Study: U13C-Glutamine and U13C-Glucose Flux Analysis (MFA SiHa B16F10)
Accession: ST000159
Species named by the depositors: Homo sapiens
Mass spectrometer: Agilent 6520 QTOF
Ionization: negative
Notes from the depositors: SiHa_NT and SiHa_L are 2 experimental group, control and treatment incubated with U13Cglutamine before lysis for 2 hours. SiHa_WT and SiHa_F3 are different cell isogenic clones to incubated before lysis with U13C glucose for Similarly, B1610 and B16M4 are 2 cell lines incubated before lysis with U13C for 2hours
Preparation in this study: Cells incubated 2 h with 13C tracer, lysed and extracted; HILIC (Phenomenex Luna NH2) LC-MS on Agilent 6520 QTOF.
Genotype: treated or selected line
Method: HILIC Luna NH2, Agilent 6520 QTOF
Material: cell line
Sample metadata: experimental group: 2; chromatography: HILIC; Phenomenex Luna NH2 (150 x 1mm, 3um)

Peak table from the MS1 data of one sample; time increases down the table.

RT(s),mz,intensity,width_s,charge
699,875.925,1.5e3,16,-
699,717.943,1.4e3,18,-
699,1002.907,1.3e3,23,-
699,920.890,1.2e3,13,-
699,432.269,1.2e3,17,-
699,209.004,1.1e3,26,-
700,494.002,4.0e3,54,-
700,692.976,3.0e3,16,-
700,567.007,1.9e3,12,-
700,765.961,1.3e3,8,-
701,957.979,4.0e3,17,-
701,1040.052,2.4e3,7,-
701,799.048,1.2e3,7,-
701,850.941,1.2e3,8,-
701,544.943,1.2e3,10,-
701,698.973,1.1e3,17,-
701,666.936,1.1e3,9,-
702,485.003,2.0e3,21,-
702,630.968,1.9e3,11,-
702,845.977,1.8e3,7,-
702,708.934,1.6e3,17,-
702,334.142,1.5e3,10,-
702,654.938,1.5e3,10,-
702,900.940,1.5e3,15,2
702,628.914,1.4e3,18,-
702,794.954,1.4e3,7,-
702,236.066,1.4e3,8,-
702,622.929,1.4e3,8,-
702,1001.939,1.3e3,7,-
702,764.974,1.3e3,11,-
702,885.972,1.2e3,7,-
702,377.192,1.1e3,26,-
704,957.964,3.8e3,64,-
704,608.982,3.3e3,28,-
704,956.936,3.2e3,10,-
704,802.949,3.2e3,43,-
704,772.979,2.8e3,23,-
704,537.016,2.3e3,23,-
704,686.948,2.2e3,19,-
704,619.016,1.9e3,23,-
704,412.994,1.8e3,63,-
704,768.945,1.8e3,9,-
704,183.003,1.6e3,9,-
704,283.262,1.5e3,10,-
704,560.972,1.4e3,8,-
704,999.920,1.3e3,11,-
704,211.067,1.3e3,9,-
704,939.964,1.3e3,27,-
704,954.919,1.1e3,24,-
705,792.918,3.6e3,8,-
705,802.967,3.2e3,17,-
705,861.005,2.9e3,11,-
705,638.958,2.7e3,44,-
705,786.929,1.8e3,17,-
705,962.944,1.7e3,7,-
705,777.947,1.5e3,7,-
705,364.978,1.4e3,24,-
705,982.965,1.4e3,10,-
705,448.271,1.4e3,9,-
705,754.950,1.3e3,7,-
705,407.103,1.3e3,8,-
705,958.939,1.2e3,34,-
706,874.910,3.6e3,32,-
706,471.033,2.9e3,26,-
706,880.020,1.9e3,33,-
706,763.958,1.7e3,32,-
706,898.889,1.7e3,10,-
706,750.973,1.5e3,9,-
706,258.049,1.4e3,15,-
706,600.967,1.4e3,35,-
706,777.931,1.3e3,15,-
706,1090.955,1.2e3,18,-
707,286.975,3.4e3,80,-
707,510.033,2.7e3,11,-
707,291.011,1.8e3,10,-
707,1090.984,1.5e3,7,-
707,548.963,1.5e3,32,-
708,876.935,1.3e3,19,-
708,382.204,1.1e3,24,-
709,373.010,3.6e3,25,-
709,60.017,2.9e3,89,-
709,697.982,2.2e3,38,-
709,736.923,2.2e3,31,-
709,604.951,2.2e3,28,-
709,626.937,2.0e3,24,-
709,816.896,1.9e3,19,-
709,794.939,1.5e3,18,-
709,658.996,1.4e3,12,-
709,859.917,1.4e3,14,-
709,607.381,1.2e3,10,-
709,881.935,1.2e3,24,-
709,941.913,1.2e3,9,-
709,861.967,1.1e3,11,-
710,860.979,2.6e3,32,-
710,1001.913,1.6e3,45,-
710,592.024,1.4e3,33,-
710,962.919,1.4e3,35,-
710,709.965,1.4e3,8,-
710,858.933,1.1e3,19,-
711,493.992,3.9e3,58,1
711,286.972,3.6e3,10,-
711,358.946,2.6e3,159,-
711,510.023,2.5e3,41,-
711,172.022,2.0e3,86,-
711,484.991,1.8e3,24,-
711,705.983,1.7e3,32,-
711,724.962,1.7e3,11,-
711,610.955,1.7e3,24,-
711,845.958,1.5e3,29,-
711,407.095,1.5e3,22,-
711,779.983,1.5e3,28,-
711,505.997,1.4e3,10,-
711,682.959,1.3e3,26,-
711,652.924,1.3e3,12,-
711,600.955,1.2e3,39,-
711,776.941,1.1e3,14,-
712,428.021,3.2e3,50,-
712,821.996,2.5e3,30,-
712,836.943,1.1e3,19,-
712,927.952,1.1e3,20,-
712,717.933,1.1e3,20,-
713,692.957,2.8e3,40,-
713,818.921,2.2e3,24,-
713,868.919,2.2e3,34,-
713,402.989,1.8e3,36,-
713,330.994,1.6e3,42,-
713,463.281,1.6e3,7,-
713,277.124,1.5e3,21,-
713,942.939,1.2e3,12,-
713,465.285,1.2e3,8,-
713,752.901,1.1e3,19,-
714,259.117,3.1e3,37,-
714,748.924,1.3e3,5,-
714,202.051,1.3e3,9,-
714,842.913,1.2e3,12,-
715,798.928,2.7e3,40,-
715,291.009,1.8e3,16,-
715,775.956,1.6e3,27,-
715,385.114,1.3e3,21,-
716,307.100,1.4e3,19,-
716,1032.928,1.3e3,10,-
717,730.909,1.3e3,23,-
717,765.933,1.3e3,25,-
717,489.297,1.2e3,9,-
717,871.904,1.1e3,8,-
718,275.106,1.5e3,36,-
718,451.982,1.4e3,28,-
718,642.948,1.3e3,13,-
718,790.920,1.3e3,12,-
718,683.940,1.3e3,12,-
718,842.898,1.2e3,7,-
718,750.961,1.2e3,21,-
719,710.902,3.3e3,48,-
719,225.096,3.1e3,10,-
719,208.071,2.0e3,103,-
719,717.034,1.3e3,13,-
719,1066.997,1.2e3,9,-
719,924.900,1.2e3,6,-
720,440.946,2.2e3,74,-
720,806.971,1.9e3,29,-
720,634.933,1.7e3,17,-
720,528.962,1.5e3,11,-
720,283.263,1.5e3,15,-
720,724.952,1.5e3,18,-
720,748.914,1.3e3,11,-
720,648.911,1.2e3,16,-
721,225.098,3.9e3,29,-
721,956.944,3.0e3,17,-
721,551.325,1.6e3,18,-
721,721.953,1.3e3,24,-
721,695.924,1.3e3,9,-
721,272.100,1.3e3,30,-
721,733.914,1.2e3,24,-
721,446.972,1.1e3,7,-
722,814.895,2.3e3,39,-
722,307.027,2.1e3,21,-
722,878.992,1.6e3,6,-
722,793.909,1.5e3,16,-
722,248.054,1.5e3,18,-
722,389.308,1.3e3,37,-
722,798.004,1.3e3,6,-
722,639.951,1.2e3,16,-
723,716.927,3.2e3,59,1
723,732.895,2.2e3,39,-
723,898.879,1.7e3,20,-
724,630.951,1.9e3,20,-
724,495.303,1.4e3,25,-
724,875.899,1.2e3,19,-
724,600.236,1.2e3,19,-
724,842.893,1.2e3,8,-
725,257.047,3.7e3,51,-
725,235.111,1.8e3,48,-
725,491.298,1.6e3,37,-
725,450.285,1.5e3,9,-
725,318.148,1.4e3,42,-
725,270.101,1.4e3,13,-
725,392.281,1.4e3,23,-
725,830.911,1.3e3,23,-
726,448.264,2.7e3,32,-
726,880.923,1.9e3,24,-
726,406.243,1.8e3,27,-
726,581.365,1.6e3,27,-
726,211.070,1.6e3,30,-
726,462.276,1.5e3,15,-
726,879.038,1.4e3,8,-
726,652.905,1.3e3,18,-
726,353.140,1.2e3,29,-
726,492.293,1.2e3,15,-
727,174.056,2.5e3,67,-
727,258.986,2.4e3,29,-
727,493.313,2.3e3,41,-
727,522.947,2.1e3,20,-
727,433.289,2.1e3,34,-
727,291.102,2.0e3,36,-
727,339.159,1.8e3,26,-
727,404.231,1.7e3,22,-
727,476.298,1.5e3,17,-
727,982.974,1.4e3,8,-
727,560.967,1.4e3,31,-
727,202.050,1.3e3,13,-
727,420.244,1.3e3,32,-
727,517.303,1.3e3,18,-
727,345.183,1.1e3,29,-
728,346.019,3.8e3,53,-
728,377.188,2.2e3,27,-
728,463.287,2.0e3,16,-
728,432.263,1.8e3,34,-
728,435.274,1.6e3,27,-
728,643.373,1.6e3,16,-
728,291.010,1.5e3,10,-
728,363.207,1.4e3,28,-
728,407.153,1.3e3,29,-
728,378.182,1.3e3,16,-
728,510.296,1.3e3,20,-
728,320.165,1.2e3,14,-
728,520.324,1.2e3,13,-
729,475.301,2.8e3,25,-
729,449.287,2.7e3,30,-
729,177.035,2.7e3,4,-
729,511.324,2.5e3,31,-
729,263.102,2.2e3,36,-
729,604.943,1.8e3,9,-
729,477.291,1.8e3,15,-
729,537.337,1.7e3,16,-
729,382.202,1.7e3,23,-
729,607.382,1.6e3,17,-
729,270.103,1.5e3,12,-
729,220.064,1.5e3,40,-
729,434.261,1.5e3,9,-
729,794.925,1.4e3,21,-
729,468.282,1.4e3,24,-
729,617.355,1.4e3,18,-
729,234.080,1.4e3,18,-
729,673.373,1.4e3,28,-
729,501.118,1.4e3,36,-
729,706.906,1.3e3,15,-
729,418.246,1.3e3,12,-
730,447.274,2.9e3,20,-
730,786.911,2.1e3,41,-
730,599.232,2.1e3,46,-
730,202.054,1.8e3,13,-
730,465.278,1.5e3,8,-
730,473.284,1.3e3,21,-
730,507.300,1.2e3,28,-
730,547.311,1.1e3,10,-
730,283.266,1.1e3,21,-
731,494.303,3.3e3,31,-
731,334.144,2.9e3,27,-
731,720.945,2.8e3,54,-
731,461.288,2.4e3,24,-
731,519.329,2.4e3,25,-
731,235.181,2.0e3,94,-
731,489.291,1.9e3,11,-
731,361.190,1.6e3,19,-
731,306.149,1.4e3,27,-
731,261.128,1.3e3,40,-
731,503.294,1.3e3,17,-
731,505.300,1.2e3,13,-
731,665.913,1.1e3,22,-
732,146.028,2.6e3,80,-
732,626.917,1.8e3,21,-
732,816.878,1.8e3,10,-
732,528.953,1.3e3,38,-
732,535.324,1.3e3,29,-
732,286.109,1.2e3,7,-
732,600.245,1.2e3,8,-
732,624.917,1.2e3,20,-
732,699.389,1.2e3,25,-
732,900.916,1.2e3,7,-
733,465.175,3.8e3,40,1
733,320.975,1.4e3,16,-
734,533.985,2.4e3,61,-
734,650.892,2.1e3,64,-
734,337.115,1.9e3,9,-
734,654.920,1.9e3,55,-
734,604.934,1.6e3,8,-
734,826.908,1.2e3,35,-
735,632.941,2.8e3,27,-
735,707.901,1.4e3,7,-
735,712.936,1.3e3,12,-
735,264.016,1.1e3,20,-
736,258.988,2.4e3,11,-
736,468.939,1.9e3,50,-
736,760.889,1.5e3,27,-
736,610.944,1.5e3,20,-
736,446.960,1.2e3,29,-
736,728.866,1.2e3,11,-
737,386.942,2.0e3,15,-
737,548.955,1.5e3,47,-
737,744.902,1.4e3,49,-
737,639.947,1.2e3,16,-
737,754.865,1.1e3,26,-
738,329.988,2.7e3,33,-
738,734.877,2.5e3,39,1
738,704.907,2.2e3,60,-
738,568.894,1.3e3,15,-
739,868.909,1.4e3,10,-
740,622.910,3.1e3,42,1
740,572.921,2.0e3,59,-
740,419.113,1.8e3,49,-
741,628.901,1.9e3,37,-
741,544.926,1.7e3,35,-
741,522.938,1.5e3,10,-
741,359.100,1.4e3,10,-
742,258.986,2.8e3,80,-
742,501.112,1.3e3,17,-
743,638.943,3.6e3,69,-
743,662.898,2.0e3,23,-
743,657.988,1.5e3,18,-
743,630.938,1.4e3,5,-
743,728.853,1.2e3,10,-
744,99.006,3.1e3,90,-
744,386.937,2.1e3,49,-
744,652.877,2.0e3,13,-
744,678.877,1.5e3,13,-
744,705.975,1.5e3,16,-
744,462.930,1.2e3,41,-
745,337.111,2.3e3,41,-
745,816.870,1.5e3,15,-
746,662.905,1.8e3,34,-
746,634.918,1.7e3,19,-
746,286.117,1.5e3,11,-
746,648.895,1.2e3,8,-
746,494.992,1.1e3,33,-
747,183.005,2.5e3,92,-
747,786.900,1.5e3,6,-
747,646.871,1.3e3,13,-
747,810.861,1.3e3,15,-
747,522.931,1.2e3,9,-
748,517.951,1.6e3,49,-
748,756.859,1.5e3,28,-
748,674.855,1.4e3,23,-
748,630.951,1.4e3,5,-
749,570.880,1.4e3,9,-
749,525.076,1.4e3,39,-
749,173.956,1.3e3,22,-
749,676.849,1.2e3,9,-
750,628.888,1.7e3,18,-
750,359.091,1.6e3,8,-
750,180.954,1.1e3,21,-
751,329.987,3.4e3,58,-
751,369.979,1.8e3,65,-
751,568.887,1.7e3,44,-
752,441.123,2.7e3,9,-
752,732.883,1.4e3,17,-
752,443.113,1.4e3,4,-
753,221.053,2.8e3,36,-
753,466.954,1.6e3,49,-
753,359.096,1.5e3,23,-
753,594.839,1.5e3,11,-
753,156.953,1.3e3,11,-
753,792.881,1.1e3,13,-
754,195.050,3.9e3,19,-
754,756.848,1.2e3,14,-
754,384.171,1.2e3,26,-
755,540.910,3.1e3,25,-
755,384.951,1.6e3,62,-
755,628.874,1.6e3,25,-
755,592.854,1.3e3,20,1
755,238.959,1.2e3,22,-
755,806.987,1.2e3,13,-
757,422.999,2.2e3,9,-
757,277.091,1.8e3,45,-
757,580.899,1.5e3,18,-
757,201.023,1.1e3,33,-
758,178.059,1.8e3,56,-
758,544.919,1.4e3,18,-
758,646.860,1.4e3,12,-
758,678.875,1.2e3,10,-
759,564.871,1.7e3,37,-
759,492.897,1.7e3,22,-
759,446.955,1.2e3,8,-
759,634.920,1.2e3,6,-
761,195.085,2.8e3,44,-
761,288.971,1.8e3,40,-
761,288.081,1.5e3,13,-
761,174.105,1.4e3,54,-
762,580.900,1.5e3,18,-
762,328.898,1.3e3,23,-
762,662.897,1.2e3,10,-
